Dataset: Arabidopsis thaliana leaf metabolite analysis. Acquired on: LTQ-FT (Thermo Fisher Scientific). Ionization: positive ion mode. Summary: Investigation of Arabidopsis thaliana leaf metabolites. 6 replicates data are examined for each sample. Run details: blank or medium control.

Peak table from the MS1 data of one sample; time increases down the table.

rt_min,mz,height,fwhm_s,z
43.37,309.004,1.5e4,6,-
43.37,308.003,1.4e4,9,-
43.37,376.041,1.1e4,8,-
43.39,611.288,1.6e4,5,-
43.39,311.001,1.2e4,14,-
43.49,1253.534,1.9e4,6,1
43.56,1101.642,1.3e4,7,-
43.56,309.993,1.1e4,7,-
43.63,953.422,1.8e4,9,-
43.63,379.038,1.6e4,16,-
43.68,1140.655,2.1e4,28,-
43.68,811.920,1.6e4,11,-
43.68,1104.704,1.3e4,6,-
43.72,376.042,1.5e4,15,-
43.72,540.947,1.5e4,17,-
43.77,609.265,7.9e3,11,-
43.83,379.038,1.6e4,27,-
43.84,307.996,8.4e3,19,-
43.86,378.040,1.3e4,7,-
43.92,376.031,6.9e3,6,-
44.06,1120.729,1.4e4,15,-
44.06,1101.641,8.9e3,7,-
44.09,1125.631,1.5e4,17,-
44.09,1109.664,9.0e3,10,-
44.18,307.996,8.8e3,9,-
44.19,309.993,7.1e3,5,-
44.21,540.612,1.8e4,18,-
44.21,611.287,9.9e3,9,-
44.33,811.920,1.4e4,29,-
44.38,1125.630,1.4e4,5,-
44.42,309.004,1.5e4,49,-
44.51,1109.662,1.8e4,4,-
44.51,383.259,9.4e3,14,-
44.51,1120.731,9.3e3,5,-
44.59,235.185,1.0e4,11,-
44.60,377.042,2.1e4,10,-
44.60,610.294,9.6e3,7,-
44.65,308.003,1.7e4,8,-
44.68,540.612,1.9e4,10,-
44.68,310.000,1.5e4,13,-
